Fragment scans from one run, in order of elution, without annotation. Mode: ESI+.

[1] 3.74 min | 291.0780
56.048  4
72.050  4
84.042  3
102.051  4
102.058  11
104.049  100
105.061  4
106.065  3
112.112  3
121.092  4
130.065  9
132.082  10
142.068  3
146.059  3
149.022  4
154.058  4
159.089  8
159.096  12
170.060  6
184.073  4
185.070  7
190.062  27
190.133  6
191.081  5
200.082  4
209.090  8
210.082  4
210.116  21
210.149  8
246.148  3

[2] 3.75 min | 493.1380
91.055  3
118.065  14
118.071  9
119.049  6
120.082  22
136.077  49
164.069  14
164.081  4
165.056  66
182.082  100
183.085  8
237.126  5
265.118  4
266.079  16
266.090  9
284.098  3
312.089  6
379.270  12
475.186  4

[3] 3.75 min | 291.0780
56.048  5
69.046  3
102.050  5
102.056  16
104.050  100
105.056  3
106.068  3
120.084  3
130.067  7
132.079  4
135.084  3
136.074  3
144.080  4
146.062  5
149.025  6
156.112  4
159.093  9
160.113  5
164.106  4
170.061  8
171.057  3
185.072  5
185.080  3
190.062  41
191.079  4
200.075  5
210.080  4
210.104  4
210.113  4
210.124  5
246.113  3

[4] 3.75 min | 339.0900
91.053  3
96.048  3
100.106  3
107.055  4
112.045  4
112.115  4
121.030  4
121.038  12
121.046  11
123.087  4
137.044  4
144.079  5
149.024  100
150.027  6
166.128  3
167.076  3
189.140  9
207.063  8
210.151  5
212.073  3
214.136  3
233.119  3
240.060  4
248.110  3
250.158  3
254.161  7
256.131  4
257.133  5
258.075  15
258.125  4
261.199  3
280.148  4
303.137  4
321.156  5
322.136  4
323.244  4

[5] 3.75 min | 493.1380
91.054  6
118.063  14
118.071  8
119.044  4
120.080  15
120.087  4
123.045  6
136.077  35
137.076  3
146.061  4
147.044  5
149.027  6
164.070  18
165.055  42
182.082  100
183.081  5
183.088  8
187.151  3
237.127  6
248.067  5
250.083  3
265.092  3
266.082  7
267.087  5
284.093  5
368.050  4
379.257  5
379.274  12
405.192  3
417.245  3
475.245  3
475.306  5

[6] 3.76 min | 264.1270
91.057  6
93.053  6
104.048  10
118.071  6
120.079  7
121.046  6
123.058  9
123.094  8
132.045  100
133.030  17
133.052  5
133.077  4
136.097  6
137.073  88
147.086  6
148.040  9
148.116  4
149.029  13
149.071  5
153.075  7
164.070  16
165.069  5
165.109  6
175.129  5
178.084  5
182.083  13
183.084  7
188.080  5
199.031  10
219.147  16
219.157  17
229.132  11
246.154  8
246.182  6
247.132  6
247.152  5

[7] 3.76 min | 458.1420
72.083  6
86.095  7
89.058  7
114.093  13
136.076  7
147.078  10
149.023  100
157.074  9
171.156  14
173.091  8
174.057  29
178.092  8
184.059  7
185.166  22
200.034  27
207.069  47
208.065  12
213.169  11
218.052  11
222.092  7
239.051  8
243.129  9
264.139  6
275.144  11
279.147  7
282.158  7
341.152  7
342.183  8
356.167  10
359.127  13
371.168  8
376.142  7
410.700  13
414.228  9
440.194  9
441.238  20

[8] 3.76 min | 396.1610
100.049  5
100.106  6
100.113  22
104.112  3
110.071  78
111.077  5
112.109  6
114.100  5
116.074  3
135.079  3
143.081  4
149.026  52
156.077  100
157.081  5
177.103  4
207.064  24
220.206  5
226.104  5
241.126  5
278.133  3
296.064  5
296.086  4
296.361  3
360.198  6
379.188  5
379.208  4
380.163  3
396.158  7

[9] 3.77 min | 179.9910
77.038  13
92.047  12
97.078  10
98.056  12
98.090  11
106.063  15
106.069  10
107.068  16
107.075  33
107.081  10
108.050  19
117.057  97
117.062  59
118.066  18
120.084  23
121.074  27
121.083  22
121.091  17
126.038  19
127.044  34
128.047  11
134.095  14
135.002  9
136.100  36
136.108  14
140.050  11
140.058  22
144.046  12
145.051  32
151.061  17
152.030  10
152.062  100
153.068  21
154.065  16
162.012  25
166.072  10

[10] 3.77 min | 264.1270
96.081  3
104.054  5
110.063  8
112.047  3
119.053  5
121.034  4
121.100  3
132.045  38
132.085  3
133.030  5
134.087  3
137.072  100
140.113  3
149.027  9
164.071  5
164.079  4
165.070  6
165.103  6
182.082  6
182.100  6
183.075  5
199.031  3
204.112  4
219.150  33
229.135  11
247.181  3

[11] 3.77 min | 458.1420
72.079  20
86.098  40
120.076  18
123.078  15
132.100  15
136.077  22
143.040  20
149.022  100
149.035  44
150.030  33
174.054  15
174.063  39
185.166  56
188.120  15
193.057  17
193.143  16
197.129  21
200.039  18
201.128  18
207.065  72
207.074  29
208.068  20
213.154  20
215.109  19
223.072  21
229.114  17
243.141  20
252.067  20
268.145  17
284.173  24
326.890  17
342.166  19
355.170  18
389.711  24
396.192  17
441.231  20

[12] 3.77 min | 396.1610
88.043  5
100.055  6
100.113  29
107.054  5
110.073  97
112.113  4
119.051  4
129.078  4
138.098  7
143.089  8
144.063  4
147.081  6
149.023  70
154.061  4
156.076  100
156.084  47
157.069  4
162.096  5
176.070  5
184.118  4
202.127  4
207.067  42
220.208  9
238.166  5
240.129  4
241.124  17
250.108  6
254.184  4
260.140  8
278.142  7
283.137  5
296.052  5
342.190  4
351.131  4
378.191  5
379.150  7

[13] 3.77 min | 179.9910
90.048  14
91.059  9
93.060  11
97.053  11
106.071  12
107.059  9
107.066  13
107.074  24
108.090  10
117.058  44
117.071  6
118.065  17
120.069  9
121.077  23
121.090  10
121.101  7
126.033  18
126.043  6
127.040  8
127.046  9
128.061  11
134.006  6
134.062  9
134.098  30
135.091  33
136.098  12
137.080  8
140.052  6
147.071  11
151.052  13
152.065  100
153.066  7
154.054  9
164.075  6
165.077  12
166.075  9

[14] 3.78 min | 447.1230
99.012  3
103.041  3
149.025  7
150.030  5
157.050  57
179.032  100
207.066  5
207.082  3
208.072  5
215.054  99
216.059  5
216.121  5
255.082  17
273.096  43
274.101  5
274.167  6
331.139  8
343.101  38
344.107  7
389.107  14

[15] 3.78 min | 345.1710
84.084  8
86.096  26
95.086  11
96.057  8
99.082  60
100.088  8
101.065  18
101.074  18
105.068  8
112.119  19
121.102  33
123.117  12
125.093  18
125.101  20
132.103  15
135.085  8
139.109  21
142.124  12
143.119  21
156.134  16
156.142  12
181.107  8
187.146  100
215.138  10
230.153  8
234.092  9
242.182  12
244.160  22
246.076  17
246.109  9
254.128  8
264.085  20
264.127  42
266.186  9
327.139  8
328.176  12

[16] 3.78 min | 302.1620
91.057  5
96.083  5
107.051  5
122.114  5
129.074  7
132.050  6
132.079  6
135.076  8
135.086  5
144.062  5
152.107  9
160.041  7
161.069  7
164.108  6
175.056  5
181.072  5
203.037  5
203.083  6
204.111  6
212.069  5
220.094  12
220.107  6
220.133  6
220.171  10
221.094  26
221.129  5
222.117  10
238.179  100
239.186  20
245.130  5
256.135  8
256.190  50
256.207  14
257.194  8
287.140  7
287.157  13

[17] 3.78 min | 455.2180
86.098  7
89.061  6
109.072  5
110.073  6
110.097  6
112.084  6
116.073  8
120.067  5
122.097  5
124.041  6
127.083  7
128.070  7
139.056  5
149.024  76
155.094  5
177.101  6
180.050  5
198.157  6
207.067  100
208.060  9
208.072  6
228.138  7
228.148  7
231.149  6
241.130  5
264.061  8
279.126  8
292.076  6
293.149  6
384.237  7
392.136  5
394.150  8
437.220  7
437.257  6
438.222  6
455.216  37

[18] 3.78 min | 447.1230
99.008  5
99.014  3
100.116  3
103.039  4
134.044  3
149.023  3
150.032  3
157.051  63
179.032  100
180.037  6
207.069  9
208.069  4
209.071  3
215.053  83
215.090  4
216.060  8
216.128  3
255.085  21
256.092  3
273.096  31
287.058  4
320.140  4
343.100  45
344.104  7
371.098  4
389.105  14

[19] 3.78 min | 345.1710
81.076  18
86.094  15
87.101  10
99.081  60
101.066  21
101.074  15
102.054  14
107.053  13
107.094  11
112.113  20
114.061  10
121.101  33
125.063  11
125.096  36
142.123  31
143.121  20
156.138  12
185.067  9
187.143  100
187.156  14
199.077  9
200.118  13
215.135  11
222.152  16
226.142  16
229.089  9
242.177  15
244.156  28
246.115  17
263.071  11
263.113  15
263.186  10
264.123  41
285.123  10
327.181  18
328.182  15

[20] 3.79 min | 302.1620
106.029  6
108.081  7
109.100  7
119.095  6
120.086  12
123.082  6
135.079  10
160.038  8
166.092  6
172.121  7
174.090  7
176.099  6
188.086  8
200.000  7
202.129  9
203.032  7
203.047  9
213.103  7
216.141  6
220.100  51
220.142  6
221.061  8
221.094  19
221.102  6
221.133  18
238.181  100
239.182  10
242.092  7
244.137  8
256.131  19
256.190  48
257.190  10
257.200  8
258.129  6
287.153  11
302.165  19

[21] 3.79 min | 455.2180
70.065  8
114.059  10
116.073  8
120.084  12
121.086  10
127.080  8
128.079  10
135.086  8
145.072  14
149.024  100
159.076  8
174.077  10
183.153  7
186.051  8
196.078  9
207.064  71
208.067  9
215.052  8
223.064  7
235.110  8
238.107  10
258.137  9
268.105  11
287.154  10
293.182  8
324.138  9
347.079  9
350.146  9
354.228  8
391.133  7
409.231  18
410.141  7
420.180  8
438.173  7
438.198  9
438.259  9

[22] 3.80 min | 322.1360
81.077  3
91.056  6
107.058  3
110.074  9
117.071  7
122.062  4
123.078  4
129.073  3
135.080  13
136.043  10
138.061  3
145.064  3
149.024  7
149.101  4
166.062  4
167.087  10
177.112  3
183.047  4
183.081  8
184.092  3
193.062  7
194.081  3
195.079  3
210.089  7
211.077  35
211.087  6
229.087  100
230.095  8
240.144  3
247.113  3
269.113  6
287.186  3
305.090  3

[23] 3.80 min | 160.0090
72.046  6
76.030  7
77.038  100
78.031  4
78.047  9
79.056  7
89.034  6
91.051  6
102.034  24
102.041  10
103.052  6
104.022  6
104.029  25
104.050  4
105.033  77
105.041  14
106.036  8
107.056  5
115.055  46
116.052  4
116.059  8
117.057  18
117.075  5
127.052  4
128.064  4
130.026  7
130.069  7
131.072  7
131.084  4
131.091  5
132.065  4
133.030  45
143.063  4
144.078  7
145.086  5
145.094  16

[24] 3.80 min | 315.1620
86.098  36
95.087  45
96.092  29
97.071  31
97.081  36
99.051  26
107.060  29
108.083  34
109.102  71
113.055  24
113.063  50
115.054  28
119.086  48
120.098  24
130.076  31
137.099  100
147.079  33
158.101  26
160.047  35
160.070  26
165.092  24
171.107  37
172.068  27
211.137  40
215.051  33
216.107  31
233.090  32
233.106  33
234.081  24
234.111  96
234.128  25
251.172  31
255.160  25
270.142  25
297.138  24
315.166  34

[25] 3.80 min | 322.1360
91.055  9
91.059  19
96.047  7
98.094  6
100.116  10
110.073  9
115.054  10
117.071  16
119.074  7
130.082  10
131.089  9
134.096  9
136.039  7
136.073  12
149.023  25
153.113  8
164.107  8
167.088  20
173.080  7
177.068  6
177.101  9
185.104  11
203.085  6
211.077  48
221.097  7
222.117  9
226.189  8
229.087  100
230.091  15
235.136  9
240.122  9
240.162  11
241.168  6
263.150  6
304.193  10
307.131  7

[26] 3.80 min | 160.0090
51.026  4
76.030  4
77.039  100
78.040  6
78.046  3
79.055  3
91.058  10
102.034  13
104.027  28
105.032  36
105.039  23
115.055  33
117.057  4
117.066  7
126.050  4
130.067  12
131.068  4
131.075  5
131.088  10
133.023  11
133.031  37
133.090  4
144.078  8
144.087  10
145.094  3

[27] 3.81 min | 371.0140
96.054  23
96.060  13
97.070  6
99.008  19
110.065  8
110.075  6
112.116  14
114.091  25
114.099  7
116.076  7
116.084  12
118.048  5
122.068  6
129.041  4
130.059  5
135.040  7
136.089  4
139.076  5
157.051  39
160.074  5
179.033  77
194.158  9
206.166  9
208.132  6
212.165  10
215.057  12
226.145  5
234.161  37
252.173  7
252.190  4
255.086  10
268.186  4
270.183  100
336.185  8
354.192  7
354.208  5

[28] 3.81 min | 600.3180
288.233  100
289.235  10
306.242  5

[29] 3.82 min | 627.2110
87.014  25
157.137  28
229.127  32
229.158  27
344.233  28
355.112  27
413.169  38
445.088  31
467.242  27
481.210  30
557.214  26
583.240  47
609.215  100
610.181  34
610.236  33
610.269  41

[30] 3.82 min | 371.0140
95.092  5
96.056  42
99.003  4
99.008  14
110.071  4
112.119  3
114.091  7
116.078  8
116.084  23
122.098  4
124.090  3
126.054  5
135.087  3
138.127  4
157.044  9
157.054  17
179.033  34
179.047  6
180.035  4
192.141  3
206.167  11
212.165  14
215.059  3
215.068  3
219.148  5
234.160  32
234.172  6
235.176  4
252.102  4
252.170  11
254.184  5
270.183  100
271.183  10
314.141  4
336.187  4
354.205  10

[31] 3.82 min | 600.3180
206.162  4
207.068  3
288.232  100
289.230  7
289.246  9
306.241  4
306.254  5

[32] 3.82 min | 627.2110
100.116  26
258.098  24
345.141  26
382.393  45
402.037  34
436.179  23
465.178  24
510.173  27
552.801  23
566.231  22
575.217  24
583.240  29
584.258  34
598.239  31
609.224  100
609.276  22
610.217  42
610.280  35
619.756  26

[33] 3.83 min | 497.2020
96.057  7
114.068  30
146.060  5
149.023  3
207.068  6
215.114  100
216.118  11
229.130  4
321.095  3

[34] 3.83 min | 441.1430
102.055  19
110.064  27
112.116  23
118.062  19
118.086  26
120.085  88
125.049  48
143.118  21
148.083  19
149.023  92
149.034  20
157.044  19
157.101  25
159.094  29
165.055  20
166.054  31
176.113  26
177.104  31
191.111  19
194.110  21
203.084  74
207.066  88
212.127  21
214.122  38
219.081  20
222.117  38
230.137  39
240.118  21
261.140  20
264.067  19
283.147  20
342.096  20
359.144  27
360.141  37
378.159  100
406.160  49

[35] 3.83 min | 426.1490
114.068  5
116.069  5
121.030  4
143.031  12
143.039  12
144.036  3
149.024  74
150.030  5
193.049  3
194.053  5
207.065  100
208.069  10
238.115  3
280.124  3
321.100  4
391.201  3
408.138  3
409.189  9

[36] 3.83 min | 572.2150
83.060  4
102.058  3
114.056  20
120.082  3
156.062  4
156.075  5
174.077  19
205.073  7
206.169  4
231.103  5
246.103  5
254.098  4
284.205  3
292.103  4
300.110  9
302.115  4
318.118  100
318.137  21
319.122  15
325.189  3
329.081  4
360.125  3
394.171  3
395.238  3
417.225  4
419.222  4
426.139  4
440.195  19
441.203  6
446.164  3
465.302  5
529.288  3
554.282  4
555.242  6
555.307  3
572.210  28

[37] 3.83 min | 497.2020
96.056  6
114.067  28
207.063  5
215.114  100
216.115  4

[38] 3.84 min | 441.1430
111.071  20
120.080  73
125.049  43
130.053  32
149.018  31
149.024  56
150.092  20
157.055  22
176.100  43
176.109  23
193.099  30
193.141  19
194.117  35
203.071  29
203.085  100
207.059  39
207.068  42
230.140  26
236.118  23
258.135  23
282.119  22
283.166  24
301.161  22
311.153  21
327.135  20
328.149  23
341.113  22
359.132  27
365.212  29
378.152  30
396.142  23
398.237  34
423.181  38
423.213  30
424.182  23
425.173  19

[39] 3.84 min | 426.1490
114.067  4
143.033  11
143.043  4
149.024  68
157.053  5
169.138  3
193.052  6
207.067  100
208.071  9
321.101  5
344.114  4
409.185  3

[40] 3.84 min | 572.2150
114.057  34
114.071  9
115.040  5
132.106  5
135.077  6
157.057  6
171.118  6
174.074  18
177.102  6
178.100  5
184.062  5
186.073  6
207.065  13
218.084  10
228.161  6
236.121  6
246.099  8
247.115  7
250.158  9
267.117  6
272.166  8
303.116  6
318.119  100
319.131  22
325.197  12
389.120  7
392.172  7
438.139  5
440.195  25
441.191  7
519.156  6
554.171  7
554.321  6
555.212  8
555.320  6
572.212  39

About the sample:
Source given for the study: cover crops
Preparation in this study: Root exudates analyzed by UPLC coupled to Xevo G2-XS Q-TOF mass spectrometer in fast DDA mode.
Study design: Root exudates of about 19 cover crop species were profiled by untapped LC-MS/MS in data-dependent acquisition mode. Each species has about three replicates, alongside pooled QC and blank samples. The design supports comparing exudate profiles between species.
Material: root exudate
Project: CoverCrop RootExudates LCMS/MS DDA
Accession: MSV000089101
